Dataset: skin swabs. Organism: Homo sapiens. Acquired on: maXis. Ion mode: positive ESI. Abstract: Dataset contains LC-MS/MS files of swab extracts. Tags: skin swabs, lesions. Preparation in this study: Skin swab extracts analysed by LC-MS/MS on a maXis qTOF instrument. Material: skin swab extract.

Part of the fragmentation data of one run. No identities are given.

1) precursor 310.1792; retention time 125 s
peak 135.0776 I=2471
peak 169.0979 I=2644
peak 172.0796 I=5117
peak 189.0863 I=3162
peak 190.1141 I=3334
peak 239.1192 I=1092
peak 239.1446 I=9539
peak 239.1667 I=2989
peak 256.1079 I=1380
peak 266.1873 I=4770
peak 267.9706 I=3737
peak 292.1504 I=4597
peak 293.1904 I=10000
peak 307.3542 I=2299
peak 308.3375 I=1035

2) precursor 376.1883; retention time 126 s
peak 132.0976 I=243
peak 144.0993 I=779
peak 145.0614 I=839
peak 148.0578 I=450
peak 148.0977 I=1034
peak 159.0778 I=1801
peak 164.0717 I=487
peak 182.1225 I=839
peak 190.1105 I=1654
peak 197.1446 I=900
peak 198.0706 I=985
peak 201.1214 I=535
peak 205.0960 I=645
peak 212.1494 I=961
peak 236.1821 I=219
peak 259.1488 I=341
peak 261.1470 I=912
peak 263.0824 I=1107
peak 275.1581 I=791
peak 279.0441 I=1046
peak 286.1595 I=718
peak 288.1298 I=815
peak 303.6681 I=791
peak 318.1317 I=134
peak 319.3922 I=304
peak 356.1662 I=693
peak 357.2220 I=1010
peak 358.2261 I=1119
peak 360.1604 I=791
peak 376.1932 I=10000

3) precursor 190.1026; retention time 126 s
peak 144.1007 I=10000
peak 145.1033 I=440
peak 172.0935 I=1627
peak 190.1052 I=5337

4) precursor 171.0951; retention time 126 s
peak 109.0994 I=776
peak 111.0817 I=352
peak 125.9817 I=630
peak 154.1305 I=1115
peak 171.0985 I=10000

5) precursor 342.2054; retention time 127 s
peak 136.0741 I=3049
peak 166.0537 I=2874
peak 183.1101 I=1877
peak 190.1076 I=2141
peak 196.1191 I=2522
peak 201.1225 I=2463
peak 212.1421 I=1877
peak 217.0805 I=1788
peak 220.1161 I=2581
peak 227.0717 I=821
peak 229.1179 I=2815
peak 251.1469 I=2493
peak 258.1163 I=2317
peak 263.1577 I=2317
peak 282.1839 I=3167
peak 284.1730 I=1965
peak 297.1584 I=10000
peak 298.1475 I=410
peak 308.8879 I=3635
peak 325.1741 I=2317
peak 331.2979 I=792
peak 340.2056 I=2141
peak 340.2348 I=1995

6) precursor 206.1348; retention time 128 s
peak 76.0744 I=1085
peak 167.0287 I=730
peak 188.1260 I=2474
peak 188.1711 I=1471
peak 189.1203 I=396
peak 190.1053 I=659
peak 204.1087 I=193
peak 206.1382 I=10000

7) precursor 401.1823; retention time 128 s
peak 110.0692 I=1456
peak 168.0643 I=768
peak 176.1025 I=1909
peak 183.1438 I=1890
peak 190.1089 I=2717
peak 193.0915 I=2086
peak 206.1214 I=335
peak 209.1438 I=1260
peak 212.0885 I=10000
peak 214.0833 I=1771
peak 215.1131 I=1456
peak 217.0501 I=1201
peak 219.0750 I=1969
peak 228.1198 I=532
peak 235.0319 I=374
peak 256.0956 I=827
peak 264.1605 I=787
peak 279.2130 I=1359
peak 283.0511 I=964
peak 288.1538 I=1043
peak 295.1363 I=1594
peak 301.1545 I=1633
peak 328.1057 I=984
peak 353.1872 I=2737
peak 354.2038 I=906
peak 354.2326 I=2303
peak 355.1186 I=1339
peak 376.9186 I=1359
peak 393.2105 I=2382
peak 394.2097 I=472
peak 399.2318 I=1240
peak 399.2630 I=2717

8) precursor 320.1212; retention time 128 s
peak 116.0657 I=1944
peak 120.0780 I=2383
peak 171.0953 I=10000
peak 172.0999 I=1710
peak 175.0892 I=1969
peak 188.1468 I=1736
peak 189.0795 I=2150
peak 200.0467 I=2436
peak 201.1554 I=2020
peak 206.0953 I=2177
peak 217.0959 I=2566
peak 228.0520 I=2980
peak 228.1662 I=1581
peak 231.0740 I=1010
peak 239.1741 I=1218
peak 261.1316 I=2177
peak 296.0085 I=1477
peak 299.0440 I=2150
peak 302.1364 I=415
peak 303.1370 I=5857
peak 304.1624 I=2307
peak 314.8649 I=1762
peak 318.1574 I=2150

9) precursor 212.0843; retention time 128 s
peak 120.0873 I=2825
peak 129.1026 I=2715
peak 132.0782 I=2715
peak 170.0984 I=2659
peak 175.1047 I=2466
peak 193.0511 I=2050
peak 212.0880 I=10000

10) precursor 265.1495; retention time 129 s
peak 147.0720 I=754
peak 166.0542 I=1035
peak 166.0827 I=2727
peak 206.1173 I=905
peak 217.0849 I=948
peak 265.1529 I=10000

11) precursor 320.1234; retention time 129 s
peak 146.0631 I=2578
peak 171.0996 I=10000
peak 171.1445 I=657
peak 173.1269 I=3867
peak 188.0670 I=1630
peak 205.1017 I=2117
peak 225.0251 I=1168
peak 228.1651 I=1800
peak 242.0373 I=1363
peak 257.1544 I=1435
peak 261.1314 I=973
peak 273.9820 I=778
peak 275.1284 I=1314
peak 275.2665 I=924
peak 303.1320 I=1217

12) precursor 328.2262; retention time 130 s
peak 106.0491 I=304
peak 120.0807 I=850
peak 130.0963 I=330
peak 133.0838 I=1129
peak 265.1252 I=332
peak 283.1729 I=10000
peak 284.1795 I=1100

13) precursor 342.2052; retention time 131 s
peak 86.0558 I=626
peak 89.0578 I=1069
peak 89.0793 I=901
peak 133.0860 I=740
peak 163.0947 I=786
peak 166.0488 I=679
peak 168.0969 I=542
peak 176.1038 I=573
peak 181.0808 I=367
peak 183.0613 I=473
peak 189.0859 I=756
peak 191.0965 I=1206
peak 201.1150 I=405
peak 203.0878 I=969
peak 207.0375 I=443
peak 216.0966 I=641
peak 239.1430 I=435
peak 251.1519 I=794
peak 253.9984 I=557
peak 271.0853 I=450
peak 278.1149 I=886
peak 279.1454 I=557
peak 283.1705 I=405
peak 287.0858 I=397
peak 297.1532 I=10000
peak 298.1552 I=1427
peak 315.1486 I=313
peak 320.0177 I=595
peak 325.0971 I=664
peak 327.2047 I=664

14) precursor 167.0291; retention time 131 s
peak 117.0906 I=1261
peak 120.0807 I=1954
peak 123.0376 I=888
peak 123.0937 I=1670
peak 149.1167 I=10000

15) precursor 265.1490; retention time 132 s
peak 117.0696 I=3210
peak 120.0816 I=3364
peak 126.0927 I=1583
peak 149.0617 I=1410
peak 166.0850 I=10000
peak 223.8998 I=954
peak 239.1710 I=1410
peak 242.1254 I=1302
peak 247.1740 I=803

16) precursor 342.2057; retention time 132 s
peak 103.0418 I=3305
peak 119.0688 I=3084
peak 133.0863 I=7181
peak 133.1313 I=3084
peak 145.0890 I=3569
peak 175.0936 I=3129
peak 185.1069 I=3922
peak 221.1431 I=1894
peak 228.1375 I=3745
peak 243.1151 I=4582
peak 251.0748 I=4052
peak 252.1694 I=4625
peak 283.1730 I=2996
peak 293.1398 I=2379
peak 297.0935 I=3305
peak 297.1548 I=10000
peak 297.3219 I=2644
peak 298.1617 I=2556
peak 298.1912 I=3392
peak 307.1797 I=3789
peak 323.1756 I=3129
peak 324.2007 I=2379
peak 327.2027 I=6431
peak 340.1608 I=2776

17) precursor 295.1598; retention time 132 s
peak 84.0438 I=912
peak 91.0523 I=1949
peak 136.0767 I=10000
peak 137.0742 I=2861
peak 157.1322 I=881
peak 177.1093 I=1353
peak 202.0412 I=1305
peak 237.1386 I=1116
peak 249.0974 I=1132
peak 249.1256 I=1698
peak 251.1627 I=1006
peak 259.1061 I=1257
peak 269.1539 I=912
peak 279.1015 I=833
peak 279.2302 I=1179

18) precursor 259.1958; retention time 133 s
peak 109.0308 I=344
peak 149.0244 I=473
peak 153.0500 I=356
peak 156.1376 I=10000
peak 235.9958 I=388

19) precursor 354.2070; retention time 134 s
peak 102.0512 I=2705
peak 112.0305 I=2838
peak 116.0742 I=5676
peak 116.1491 I=693
peak 125.0683 I=2112
peak 136.0743 I=3562
peak 159.0876 I=2408
peak 160.0940 I=10000
peak 160.1321 I=3233
peak 204.1273 I=6072
peak 248.1552 I=6598
peak 250.1457 I=2838
peak 253.1356 I=1815
peak 264.1838 I=2573
peak 265.1883 I=3630
peak 272.1632 I=2606
peak 292.1712 I=8183
peak 293.1790 I=2375
peak 310.1834 I=2177
peak 310.9141 I=1781
peak 311.0252 I=1386
peak 311.1799 I=1947
peak 326.2161 I=2507
peak 334.1491 I=1781
peak 335.2800 I=2013
peak 336.1982 I=4785
peak 337.0725 I=1683
peak 347.6785 I=1914

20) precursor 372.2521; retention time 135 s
peak 89.0597 I=384
peak 116.0658 I=404
peak 129.0612 I=314
peak 133.0885 I=832
peak 136.0741 I=534
peak 160.0919 I=473
peak 170.0777 I=351
peak 176.1303 I=347
peak 177.1104 I=371
peak 203.0952 I=379
peak 204.1199 I=579
peak 239.1521 I=408
peak 327.2008 I=10000
peak 328.2024 I=1592
peak 336.1984 I=1731
peak 337.2001 I=567
peak 339.1343 I=331
peak 354.2068 I=2236
peak 355.2180 I=555
peak 357.2116 I=453
peak 362.1910 I=363
peak 370.1995 I=1355

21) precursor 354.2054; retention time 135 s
peak 116.0716 I=2832
peak 117.0722 I=1325
peak 136.0801 I=928
peak 160.0920 I=1441
peak 161.0963 I=1242
peak 171.0983 I=1954
peak 176.1284 I=1970
peak 177.1317 I=861
peak 177.2177 I=414
peak 181.0594 I=1193
peak 183.9704 I=1424
peak 204.1211 I=10000
peak 205.1227 I=1606
peak 207.0127 I=646
peak 214.1092 I=1043
peak 219.1011 I=1193
peak 220.1534 I=1110
peak 223.1190 I=1142
peak 239.0971 I=2318
peak 248.1456 I=6806
peak 249.1515 I=4106
peak 264.1771 I=1208
peak 292.1422 I=1573
peak 292.1734 I=2219
peak 293.1577 I=1259
peak 308.1720 I=861
peak 309.1501 I=911
peak 323.6603 I=911
peak 326.2209 I=2915
peak 328.1804 I=1076
peak 336.2035 I=2749
peak 337.2097 I=1889
peak 350.1735 I=828
peak 352.1899 I=2352
peak 352.2258 I=960

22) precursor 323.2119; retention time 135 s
peak 128.0659 I=1313
peak 153.9825 I=926
peak 170.1222 I=1346
peak 188.1246 I=7119
peak 206.1374 I=1818
peak 211.0579 I=1666
peak 214.1491 I=1582
peak 230.0139 I=1582
peak 239.0979 I=993
peak 251.0762 I=1128
peak 267.1934 I=1515
peak 278.1578 I=10000
peak 280.9630 I=606
peak 291.8030 I=623
peak 295.3263 I=370
peak 301.9903 I=1718
peak 304.1577 I=1027
peak 308.1567 I=993
peak 308.1747 I=1718
peak 321.1473 I=959
peak 321.2232 I=1229

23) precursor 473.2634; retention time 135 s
peak 88.0597 I=3222
peak 101.0693 I=2971
peak 127.0886 I=3639
peak 129.1001 I=3849
peak 132.1014 I=3095
peak 170.0600 I=4101
peak 194.1242 I=3054
peak 201.1223 I=5064
peak 209.0516 I=6319
peak 220.0998 I=3639
peak 224.1099 I=4017
peak 226.0795 I=3012
peak 229.1395 I=3934
peak 229.1825 I=2971
peak 233.1528 I=3432
peak 243.1082 I=10000
peak 246.1171 I=4017
peak 247.1297 I=4101
peak 278.1586 I=3095
peak 308.1234 I=3222
peak 320.1687 I=3180
peak 326.1637 I=3054
peak 342.1740 I=8912
peak 343.1897 I=4101
peak 344.1357 I=3556
peak 351.1909 I=3934
peak 352.0856 I=2971
peak 369.0411 I=4392
peak 393.2058 I=7237
peak 396.0670 I=4017
peak 399.0946 I=4017
peak 399.2208 I=4811
peak 400.1738 I=3639
peak 413.8411 I=3598
peak 439.6564 I=3095
peak 456.2416 I=3556

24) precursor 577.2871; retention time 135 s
peak 125.0582 I=2925
peak 127.0765 I=3333
peak 165.0993 I=2483
peak 171.1122 I=3333
peak 173.1272 I=3062
peak 177.0863 I=2925
peak 179.1037 I=3843
peak 203.1085 I=3130
peak 203.1386 I=2483
peak 212.0686 I=2925
peak 213.1043 I=3538
peak 240.1079 I=2620
peak 245.1555 I=3232
peak 249.1172 I=3945
peak 262.1607 I=3877
peak 263.1436 I=3027
peak 264.1058 I=3198
peak 265.1443 I=3164
peak 265.1838 I=3708
peak 279.0675 I=3945
peak 285.1222 I=2822
peak 300.1404 I=10000
peak 308.1287 I=3062
peak 317.1692 I=2620
peak 334.7190 I=3130
peak 339.1637 I=2822
peak 358.1279 I=2688
peak 362.1809 I=2993
peak 392.2304 I=4082
peak 430.2534 I=2822
peak 478.0405 I=2754
peak 479.1915 I=2585
peak 494.3084 I=3708
peak 495.2945 I=2517
peak 532.2012 I=2891
peak 555.0391 I=3945

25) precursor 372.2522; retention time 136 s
peak 89.0573 I=483
peak 101.0585 I=311
peak 103.0435 I=349
peak 116.0677 I=678
peak 133.0845 I=1683
peak 133.1424 I=332
peak 167.0628 I=374
peak 176.1058 I=332
peak 177.1137 I=773
peak 203.1239 I=342
peak 204.1210 I=318
peak 215.1344 I=529
peak 239.1547 I=378
peak 241.1099 I=349
peak 261.1570 I=367
peak 286.1493 I=328
peak 327.1993 I=10000
peak 328.1642 I=314
peak 328.2065 I=2630
peak 329.2059 I=702
peak 336.1988 I=854
peak 337.2048 I=579
peak 354.1207 I=307
peak 354.2105 I=2919
peak 355.2165 I=367
peak 357.2224 I=466

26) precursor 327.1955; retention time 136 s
peak 89.0582 I=4183
peak 116.0677 I=443
peak 117.0584 I=775
peak 120.0744 I=775
peak 130.0854 I=792
peak 133.0854 I=10000
peak 134.0906 I=1141
peak 139.0483 I=648
peak 151.0914 I=665
peak 155.0690 I=460
peak 158.0805 I=852
peak 168.0565 I=528
peak 177.1091 I=2377
peak 178.1140 I=341
peak 213.1574 I=494
peak 215.1439 I=724
peak 221.1326 I=2086
peak 221.1882 I=817
peak 226.1207 I=485
peak 227.1759 I=579
peak 237.1611 I=358
peak 239.1484 I=1456
peak 239.1854 I=911
peak 240.0968 I=554
peak 245.0672 I=596
peak 266.1654 I=537
peak 267.1270 I=418
peak 285.1184 I=579
peak 289.0886 I=622
peak 291.1412 I=451
peak 309.1956 I=418
peak 310.1902 I=571
peak 325.2771 I=392

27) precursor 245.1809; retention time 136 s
peak 86.0943 I=6597
peak 86.1182 I=471
peak 92.0460 I=226
peak 129.0606 I=263
peak 132.0970 I=416
peak 139.0779 I=337
peak 198.1508 I=425
peak 199.1772 I=508
peak 200.1381 I=305
peak 211.1932 I=508
peak 241.1344 I=203
peak 245.1838 I=10000

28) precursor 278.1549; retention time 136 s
peak 143.0761 I=475
peak 174.0815 I=402
peak 179.0842 I=1733
peak 188.1256 I=10000
peak 202.9449 I=1350
peak 204.1164 I=1552
peak 206.1366 I=1332
peak 227.1288 I=748
peak 241.1459 I=1752
peak 253.1262 I=1660
peak 260.1498 I=1570
peak 261.1418 I=1168
peak 276.2136 I=547

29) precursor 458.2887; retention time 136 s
peak 102.0519 I=3665
peak 116.0681 I=4610
peak 129.0996 I=5444
peak 148.0589 I=4387
peak 160.1181 I=3221
peak 165.0896 I=4888
peak 169.0820 I=4834
peak 176.1263 I=9498
peak 199.1088 I=2944
peak 210.0678 I=2888
peak 215.1401 I=5166
peak 239.1455 I=3721
peak 264.1826 I=3443
peak 270.0692 I=4221
peak 271.1644 I=3166
peak 286.1682 I=10000
peak 297.1974 I=5667
peak 308.1682 I=5721
peak 308.2057 I=7330
peak 317.1801 I=3665
peak 327.1215 I=4001
peak 328.2125 I=3166
peak 354.6868 I=6497
peak 356.2340 I=2888
peak 367.2466 I=5610
peak 377.2256 I=3889
peak 393.1986 I=3110
peak 398.7460 I=4279
peak 404.2282 I=3611
peak 432.1838 I=4722
peak 437.2633 I=2722
peak 438.0755 I=2722
peak 438.6935 I=4387
peak 456.2250 I=4888
peak 456.2720 I=3056
peak 456.4777 I=5775

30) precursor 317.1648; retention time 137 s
peak 110.0690 I=735
peak 116.0702 I=1853
peak 117.0115 I=627
peak 132.0252 I=763
peak 132.1008 I=1281
peak 149.0379 I=722
peak 159.0984 I=1267
peak 159.1182 I=2249
peak 159.1565 I=1254
peak 166.0837 I=463
peak 169.0935 I=1063
peak 170.0873 I=2003
peak 187.1041 I=8364
peak 188.1272 I=10000
peak 189.1268 I=940
peak 198.0945 I=1035
peak 200.8701 I=463
peak 201.1194 I=504
peak 202.1205 I=1226
peak 205.1213 I=913
peak 213.0818 I=994
peak 256.1300 I=681
peak 265.1054 I=613
peak 269.1587 I=1267
peak 274.1547 I=1008
peak 281.1405 I=531
peak 298.1127 I=681
peak 299.1595 I=8965
peak 300.1758 I=1063
peak 300.2474 I=490
peak 315.1014 I=954
